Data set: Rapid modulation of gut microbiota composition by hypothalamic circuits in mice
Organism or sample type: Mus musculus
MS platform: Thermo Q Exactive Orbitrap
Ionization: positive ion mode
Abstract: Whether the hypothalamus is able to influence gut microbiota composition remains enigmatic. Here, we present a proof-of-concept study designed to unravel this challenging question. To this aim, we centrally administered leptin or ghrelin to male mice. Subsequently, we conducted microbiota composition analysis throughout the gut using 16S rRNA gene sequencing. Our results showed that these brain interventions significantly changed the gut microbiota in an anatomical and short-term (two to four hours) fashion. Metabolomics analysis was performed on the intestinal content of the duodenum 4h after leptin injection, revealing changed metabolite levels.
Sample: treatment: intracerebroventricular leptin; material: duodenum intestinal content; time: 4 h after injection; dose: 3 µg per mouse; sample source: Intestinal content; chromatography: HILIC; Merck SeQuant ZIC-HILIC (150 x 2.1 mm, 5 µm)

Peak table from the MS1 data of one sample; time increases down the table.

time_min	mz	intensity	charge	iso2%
11.23	225.0980	1.2e5	-	-
11.23	119.0161	8.6e4	-	-
11.28	72.0552	1.1e6	-	-
11.28	87.0785	9.4e5	-	-
11.28	83.0580	5.0e5	-	-
11.28	115.0502	3.4e5	-	-
11.28	160.0966	2.6e5	-	-
11.28	126.0548	2.6e5	-	-
11.28	111.0916	2.4e5	-	-
11.28	172.0306	2.0e5	-	-
11.28	87.0553	1.7e5	-	-
11.28	276.1550	1.6e5	-	-
11.28	112.0505	1.4e5	-	-
11.28	108.0574	1.4e5	-	-
11.28	98.0600	1.1e5	-	-
11.33	247.0574	1.6e6	-	-
11.33	67.0418	6.8e5	-	-
11.33	175.1072	4.8e5	-	-
11.33	132.0940	4.3e5	-	-
11.33	245.1352	3.6e5	-	-
11.33	144.0807	2.6e5	-	-
11.33	143.0814	1.4e5	-	-
11.33	195.1226	1.4e5	-	-
11.33	118.0650	1.3e5	-	-
11.33	183.0844	1.0e5	-	-
11.33	106.0684	1.0e5	-	-
11.33	780.2408	9.5e4	-	-
11.38	407.2284	3.3e5	-	-
11.38	148.0426	2.3e5	-	-
11.44	290.1342	1.4e6	-	-
11.44	92.0164	6.3e5	-	-
11.44	153.9908	2.3e5	-	-
11.44	204.1341	2.0e5	-	-
11.44	146.1175	1.1e5	-	-
11.44	489.2657	9.8e4	-	-
11.44	139.0947	9.1e4	-	-
11.49	137.0456	1.4e6	-	-
11.49	141.0657	1.2e5	-	-
11.49	184.0733	1.0e5	-	-
11.49	151.0963	9.5e4	-	-
11.49	112.0757	5.8e4	-	-
11.54	84.0444	8.6e5	-	-
11.54	83.0578	5.6e5	-	-
11.54	171.0763	4.7e5	-	-
11.54	188.1281	2.9e5	-	-
11.54	227.1248	2.8e5	-	-
11.54	132.0979	1.5e5	-	-
11.54	144.0477	1.4e5	-	-
11.54	175.1103	1.2e5	-	-
11.54	205.0970	1.2e5	-	-
11.54	439.2656	1.0e5	-	-
11.54	134.0269	7.3e4	-	-
11.54	81.0252	6.8e4	-	-
11.54	87.0998	3.9e4	-	-
11.60	214.0061	1.2e6	-	-
11.60	129.0657	3.8e5	-	-
11.60	122.0713	3.7e5	-	-
11.60	306.2786	6.7e4	-	-
11.60	83.0515	4.4e4	-	-
11.60	114.0521	3.7e4	-	-
11.65	106.0393	9.9e5	-	-
11.65	370.0520	7.4e5	-	-
11.65	82.0264	3.3e5	-	-
11.65	158.9556	1.6e5	-	-
11.65	528.0080	1.3e5	-	-
11.65	164.0292	1.2e5	-	-
11.65	216.9226	1.0e5	-	-
11.65	156.9637	9.5e4	-	-
11.65	174.9380	5.6e4	-	-
11.65	109.0716	5.4e4	-	-
11.70	199.9906	1.2e6	-	-
11.70	240.9669	1.2e6	-	-
11.70	702.8631	1.2e6	-	-
11.70	308.9542	9.4e5	-	-
11.70	376.9417	7.5e5	-	-
11.70	104.9924	7.1e5	-	-
11.70	133.0065	7.1e5	-	-
11.70	64.0139	6.9e5	-	-
11.70	65.0130	6.6e5	-	-
11.70	105.0382	5.9e5	-	-
11.70	444.9293	5.6e5	-	-
11.70	64.0299	4.1e5	-	-
11.70	134.0188	3.5e5	-	-
11.70	64.0027	3.4e5	-	-
11.70	146.0188	2.4e5	-	-
11.70	204.0355	1.5e5	-	-
11.70	105.0358	1.2e5	-	-
11.70	132.0085	1.2e5	-	-
11.70	146.1652	1.1e5	-	-
11.70	176.0658	1.0e5	-	-
11.70	269.9932	9.6e4	-	-
11.70	122.0591	5.2e4	-	-
11.70	97.0634	5.1e4	-	-
11.70	121.9743	4.8e4	-	-
11.76	230.0955	1.4e6	-	-
11.76	252.0774	6.7e5	-	-
11.76	64.0179	6.6e5	-	-
11.76	105.0390	6.5e5	-	-
11.76	114.0619	4.4e5	-	-
11.76	64.0185	3.9e5	-	-
11.76	105.0704	2.6e5	-	-
11.76	132.1129	1.9e5	-	-
11.76	90.9998	1.7e5	-	-
11.76	135.0026	1.3e5	-	-
11.76	178.9926	1.1e5	-	-
11.76	217.1046	1.1e5	-	-
11.76	180.0868	1.1e5	-	-
11.76	130.1226	1.0e5	-	-
11.76	175.9542	9.2e4	-	-
11.76	64.0190	8.4e4	-	-
11.76	242.9252	8.4e4	-	-
11.76	135.0916	4.4e4	-	-
11.81	62.0603	1.3e6	-	-
11.81	327.0148	1.2e6	-	-
11.81	177.1022	9.6e5	1	-
11.81	146.0811	7.6e5	1	81
11.81	72.0809	7.0e5	-	-
11.81	160.0756	5.6e5	1	-
11.81	323.9651	5.5e5	-	-
11.81	391.9526	4.9e5	-	-
11.81	369.0065	3.6e5	-	-
11.81	169.0583	3.3e5	-	-
11.81	112.0869	3.1e5	-	-
11.81	325.0427	2.3e5	-	-
11.81	347.0246	2.1e5	-	-
11.81	130.1087	1.1e5	-	-
11.81	114.0590	1.1e5	-	-
11.81	74.0713	9.8e4	-	-
11.81	148.9934	9.1e4	-	-
11.81	337.9809	7.7e4	-	-
11.81	243.9416	7.5e4	-	-
11.81	120.0904	6.7e4	-	-
11.81	106.9505	5.7e4	-	-
11.86	255.9777	1.1e6	-	-
11.92	117.0658	8.9e5	-	-
11.92	77.0364	2.2e5	-	-
11.92	137.0514	1.3e5	-	-
11.92	139.0865	1.2e5	-	-
11.97	191.1025	5.3e5	-	-
11.97	114.0704	5.0e5	1	-
11.97	114.0623	4.5e5	-	-
11.97	166.0532	2.6e5	-	-
11.97	173.0784	1.7e5	-	-
11.97	76.0219	1.3e5	-	-
11.97	140.0681	9.0e4	-	-
11.97	131.1292	7.3e4	-	-
11.97	377.3240	4.8e4	-	-
11.97	95.0634	4.5e4	-	-
11.97	300.2892	4.0e4	-	-
11.97	214.2528	3.6e4	-	-
12.02	177.0245	9.2e5	-	-
12.02	77.0426	8.4e5	-	-
12.02	150.0137	7.6e5	-	-
12.02	144.9821	7.1e5	-	-
12.02	87.0553	1.4e5	-	-
12.02	360.1874	1.2e5	-	-
12.02	345.1747	7.4e4	-	-
12.02	333.1763	5.5e4	-	-
12.02	143.1179	5.4e4	-	-
12.08	110.0570	1.4e6	-	-
12.08	79.9897	1.2e6	-	-
12.08	203.1025	8.6e5	-	-
12.08	88.0393	4.9e5	-	-
12.08	114.0696	3.9e5	-	-
12.08	173.0209	3.0e5	-	-
12.08	467.2974	2.7e5	-	-
12.08	367.1431	2.6e5	-	-
12.08	60.0447	2.5e5	-	-
12.08	216.9847	1.7e5	-	-
12.08	116.0341	1.5e5	-	-
12.08	81.0422	1.3e5	-	-
12.08	347.1920	1.1e5	-	-
12.08	153.0657	8.1e4	-	-
12.08	190.1186	7.4e4	-	-
12.08	598.3187	6.6e4	-	-
12.08	119.0829	6.3e4	-	-
12.08	74.0236	6.0e4	-	-
12.08	190.0473	5.5e4	-	-
12.08	310.1128	5.4e4	-	-
12.08	269.1071	4.3e4	-	-
12.13	104.0706	1.3e6	-	-
12.13	141.1134	1.1e6	-	-
12.13	123.0552	9.8e5	-	-
12.13	139.0552	6.1e5	-	-
12.13	178.0086	5.1e5	-	-
12.13	512.2576	3.9e5	-	-
12.13	120.1018	2.2e5	-	-
12.13	327.1659	8.5e4	-	-
12.13	341.1813	6.9e4	-	-
12.13	118.0904	6.1e4	-	-
12.13	140.0107	4.7e4	-	-
12.13	502.4974	4.7e4	-	-
12.13	146.0600	4.4e4	-	-
12.13	124.0754	4.0e4	-	-
12.13	610.5394	3.5e4	-	-
12.13	185.1284	3.3e4	-	-
12.13	140.0704	3.2e4	-	-
12.19	568.2909	4.9e5	-	-
12.19	244.1289	4.3e5	-	-
12.19	570.2980	2.2e5	2	-
